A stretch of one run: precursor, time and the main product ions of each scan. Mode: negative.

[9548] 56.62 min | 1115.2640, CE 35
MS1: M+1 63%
1031.172[100]|1029.043[54]|952.826[54]|686.286[33]|552.110[39]

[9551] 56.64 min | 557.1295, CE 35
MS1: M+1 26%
513.206[100]|471.209[3]

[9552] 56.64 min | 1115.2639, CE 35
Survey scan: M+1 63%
1079.200[100]|921.450[44]

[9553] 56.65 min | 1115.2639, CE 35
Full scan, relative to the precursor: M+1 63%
1000.515[75]|943.412[19]|868.453[32]|846.238[100]

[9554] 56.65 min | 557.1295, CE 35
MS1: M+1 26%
514.198[100]|513.182[21]

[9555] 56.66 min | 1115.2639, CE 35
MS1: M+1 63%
1073.289[34]|1054.768[16]|955.062[100]|816.224[78]|720.318[78]|631.775[11]

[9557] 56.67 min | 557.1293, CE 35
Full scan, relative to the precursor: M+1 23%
513.145[100]

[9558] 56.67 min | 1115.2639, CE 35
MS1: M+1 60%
1097.710[100]

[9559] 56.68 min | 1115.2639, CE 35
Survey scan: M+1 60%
1083.767[18]|1072.426[51]|1038.487[27]|1028.365[29]|951.448[100]|931.988[71]|846.286[15]|835.980[79]|658.198[33]|605.342[22]|510.308[20]|504.255[18]|462.391[36]|421.227[51]|364.331[84]

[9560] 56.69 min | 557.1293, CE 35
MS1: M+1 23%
514.164[100]|513.333[17]

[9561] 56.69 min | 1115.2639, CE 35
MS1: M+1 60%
1099.379[26]|1072.428[43]|874.964[19]|808.703[20]|797.386[100]|560.454[58]|514.816[28]

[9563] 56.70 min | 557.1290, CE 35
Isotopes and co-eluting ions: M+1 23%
513.169[100]|471.203[3]

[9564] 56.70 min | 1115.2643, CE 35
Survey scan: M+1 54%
1087.702[100]|907.309[31]|776.951[65]|683.332[57]|545.092[28]

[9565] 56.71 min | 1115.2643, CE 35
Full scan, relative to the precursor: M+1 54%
1072.340[100]|1028.206[65]|1001.682[6]|887.491[10]|715.772[6]|520.725[7]

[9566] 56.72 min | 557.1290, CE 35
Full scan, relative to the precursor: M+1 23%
514.164[100]|513.170[21]|472.252[3]

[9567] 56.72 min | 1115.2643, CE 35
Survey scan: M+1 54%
1099.223[83]|1073.243[100]|1040.533[16]|1029.449[27]|1028.154[17]|967.555[46]|954.575[42]|885.955[46]|846.801[65]|809.747[17]|786.790[48]|750.235[28]|677.554[32]|557.232[11]

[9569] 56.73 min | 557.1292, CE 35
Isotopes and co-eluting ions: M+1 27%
513.183[100]|471.234[4]

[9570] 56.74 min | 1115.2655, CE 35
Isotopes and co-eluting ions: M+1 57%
1071.623[100]|936.638[38]|758.776[46]|599.687[46]

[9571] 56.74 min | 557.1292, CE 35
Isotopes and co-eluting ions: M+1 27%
514.232[100]|513.313[18]|472.225[3]

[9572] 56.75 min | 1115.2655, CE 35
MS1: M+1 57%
1080.675[38]|1072.217[14]|1028.447[100]|986.568[31]|977.532[20]|814.713[44]|500.203[24]

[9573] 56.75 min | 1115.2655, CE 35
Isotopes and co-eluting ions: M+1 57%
1099.333[44]|1098.428[56]|1030.410[95]|1029.287[27]|1028.519[100]|1001.586[24]|823.464[11]|761.190[21]

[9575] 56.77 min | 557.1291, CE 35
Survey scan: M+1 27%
513.168[100]|471.291[4]

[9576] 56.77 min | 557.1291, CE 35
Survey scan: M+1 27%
514.223[100]|513.380[20]|472.340[4]

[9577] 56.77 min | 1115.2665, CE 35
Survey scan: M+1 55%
1029.436[23]|1027.263[34]|929.715[100]|465.432[26]

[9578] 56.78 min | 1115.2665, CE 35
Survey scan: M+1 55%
1097.535[7]|1072.133[100]|1070.454[5]|1043.742[13]|1028.427[43]|978.709[19]|955.339[25]|790.399[11]|769.616[9]|557.241[13]|551.139[6]|442.156[10]

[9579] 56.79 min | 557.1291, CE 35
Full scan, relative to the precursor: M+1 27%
515.216[100]|514.397[19]|513.110[8]

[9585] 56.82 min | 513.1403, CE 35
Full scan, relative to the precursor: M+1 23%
469.267[30]|349.213[100]|325.235[5]|163.058[35]

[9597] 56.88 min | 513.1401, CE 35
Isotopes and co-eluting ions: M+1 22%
469.205[38]|411.254[3]|367.123[4]|349.133[100]|325.088[5]|163.068[43]

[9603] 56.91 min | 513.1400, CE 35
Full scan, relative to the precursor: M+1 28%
469.178[41]|411.189[8]|367.148[3]|349.196[100]|325.234[5]|163.048[48]

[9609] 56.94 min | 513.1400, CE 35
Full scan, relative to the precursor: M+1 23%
469.221[38]|411.208[8]|349.179[100]|325.163[6]|162.985[46]

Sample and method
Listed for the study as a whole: Petroselinum crispum, blank sample
Instrument: LTQ-FT (Thermo Fisher Scientific)
Sample: tissue: shoot; cultivar: Paramount; organism: Petroselinum crispum; treatment: cultivation shelf grown
Study: LC-MS analysis of parsley
